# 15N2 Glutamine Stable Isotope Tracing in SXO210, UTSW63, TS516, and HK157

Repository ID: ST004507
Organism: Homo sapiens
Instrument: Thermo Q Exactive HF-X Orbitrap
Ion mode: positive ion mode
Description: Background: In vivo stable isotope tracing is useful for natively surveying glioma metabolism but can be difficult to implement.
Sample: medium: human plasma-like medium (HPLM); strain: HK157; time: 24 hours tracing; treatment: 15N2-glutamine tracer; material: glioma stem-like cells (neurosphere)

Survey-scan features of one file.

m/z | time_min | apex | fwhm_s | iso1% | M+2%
285.870 | 5.41 | 2.5e4 | 13 | - | -
127.072 | 5.43 | 7.6e4 | 8 | - | -
146.081 | 5.43 | 4.4e4 | 7 | - | -
165.086 | 5.45 | 7.6e4 | 8 | - | -
76.075 | 5.45 | 5.4e4 | 16 | - | -
134.081 | 5.45 | 4.5e4 | 8 | - | -
118.064 | 5.45 | 3.3e4 | 11 | - | -
297.007 | 5.45 | 3.1e4 | 15 | - | -
129.065 | 5.45 | 2.9e4 | 13 | - | -
130.122 | 5.45 | 2.6e4 | 20 | - | -
351.842 | 5.45 | 2.3e4 | 21 | - | -
158.153 | 5.46 | 3.4e5 | 16 | 9 | -
125.107 | 5.46 | 1.2e5 | 26 | - | -
322.076 | 5.46 | 2.8e4 | 16 | - | -
157.137 | 5.46 | 2.7e4 | 7 | - | -
246.889 | 5.46 | 2.5e4 | 12 | - | -
102.034 | 5.46 | 2.5e4 | 13 | - | -
134.026 | 5.48 | 1.0e5 | 7 | - | -
163.933 | 5.48 | 3.9e4 | 6 | - | -
266.922 | 5.48 | 2.3e4 | 19 | - | -
275.025 | 5.50 | 1.1e5 | 77 | - | -
170.132 | 5.50 | 1.0e5 | 13 | - | -
166.091 | 5.50 | 5.7e4 | 6 | - | -
166.125 | 5.50 | 4.7e4 | 8 | - | -
170.135 | 5.50 | 3.0e4 | 8 | - | -
226.023 | 5.52 | 1.9e5 | 9 | 8 | -
157.108 | 5.52 | 1.2e5 | 91 | - | -
107.049 | 5.52 | 5.4e4 | 8 | - | -
131.049 | 5.52 | 5.2e4 | 8 | - | -
170.131 | 5.52 | 4.6e4 | 19 | - | -
170.087 | 5.52 | 4.3e4 | 6 | - | -
389.200 | 5.52 | 3.7e4 | 11 | - | -
210.049 | 5.54 | 3.4e5 | 8 | 7 | -
241.997 | 5.54 | 6.4e4 | 8 | - | -
228.231 | 5.54 | 3.3e4 | 16 | - | -
266.015 | 5.54 | 3.1e4 | 8 | - | -
411.182 | 5.54 | 3.1e4 | 11 | - | -
144.080 | 5.54 | 3.0e4 | 7 | - | -
124.024 | 5.54 | 2.9e4 | 6 | - | -
335.868 | 5.54 | 2.2e4 | 7 | - | -
106.086 | 5.56 | 1.5e5 | 8 | - | -
170.140 | 5.56 | 2.9e4 | 12 | - | -
167.078 | 5.58 | 4.6e4 | 39 | - | -
149.059 | 5.58 | 4.6e4 | 13 | - | -
236.072 | 5.58 | 3.4e4 | 21 | - | -
201.071 | 5.58 | 2.7e4 | 8 | - | -
143.106 | 5.58 | 2.4e4 | 18 | - | -
118.062 | 5.60 | 2.2e5 | 5 | - | -
170.087 | 5.60 | 6.9e4 | 17 | - | -
282.838 | 5.60 | 6.1e4 | 17 | - | -
112.095 | 5.60 | 6.0e4 | 17 | - | -
118.076 | 5.60 | 5.5e4 | 10 | - | -
204.117 | 5.62 | 1.6e5 | 8 | 24 | -
118.093 | 5.62 | 1.5e5 | 10 | - | -
204.178 | 5.62 | 1.2e5 | 9 | - | -
184.919 | 5.62 | 1.1e5 | 40 | - | -
266.864 | 5.62 | 1.0e5 | 36 | - | -
226.104 | 5.62 | 8.5e4 | 8 | - | -
204.138 | 5.62 | 7.2e4 | 9 | - | -
178.873 | 5.62 | 4.4e4 | 14 | - | -
159.027 | 5.62 | 3.1e4 | 8 | - | -
115.123 | 5.64 | 2.7e5 | 14 | - | -
224.840 | 5.64 | 1.5e5 | 12 | - | -
250.891 | 5.64 | 1.3e5 | 34 | - | -
456.123 | 5.64 | 7.6e4 | 8 | - | -
145.049 | 5.64 | 6.7e4 | 3 | - | -
268.103 | 5.64 | 6.4e4 | 13 | - | -
260.906 | 5.64 | 6.1e4 | 12 | - | -
300.859 | 5.64 | 4.8e4 | 10 | - | -
144.101 | 5.64 | 4.2e4 | 9 | - | -
90.074 | 5.64 | 3.8e4 | 14 | - | -
356.854 | 5.64 | 3.2e4 | 17 | - | -
176.065 | 5.66 | 2.1e5 | 6 | - | -
224.839 | 5.66 | 1.6e5 | 13 | - | -
269.087 | 5.66 | 1.5e5 | 8 | - | -
146.925 | 5.66 | 1.5e5 | 23 | - | -
192.039 | 5.66 | 8.3e4 | 7 | - | -
313.051 | 5.66 | 8.0e4 | 10 | - | -
329.024 | 5.66 | 5.1e4 | 12 | - | -
114.055 | 5.66 | 5.0e4 | 8 | - | -
242.078 | 5.66 | 5.0e4 | 12 | - | -
235.079 | 5.66 | 4.9e4 | 16 | - | -
338.340 | 5.66 | 4.0e4 | 9 | - | -
81.988 | 5.66 | 3.1e4 | 22 | - | -
216.867 | 5.66 | 3.0e4 | 33 | - | -
107.085 | 5.66 | 2.6e4 | 29 | - | -
143.117 | 5.68 | 2.4e5 | 15 | - | -
177.134 | 5.68 | 1.5e5 | 7 | - | -
170.124 | 5.68 | 8.8e4 | 13 | - | -
192.110 | 5.68 | 7.8e4 | 10 | - | -
465.142 | 5.68 | 4.0e4 | 17 | - | -
102.055 | 5.68 | 3.8e4 | 10 | - | -
348.867 | 5.68 | 3.6e4 | 20 | - | -
314.145 | 5.68 | 3.3e4 | 17 | - | -
226.179 | 5.68 | 3.1e4 | 7 | - | -
152.056 | 5.70 | 3.6e5 | 8 | - | -
176.874 | 5.70 | 2.2e5 | 36 | - | -
290.084 | 5.70 | 1.5e5 | 8 | - | -
306.058 | 5.70 | 1.3e5 | 9 | - | -
290.883 | 5.70 | 7.4e4 | 19 | - | -
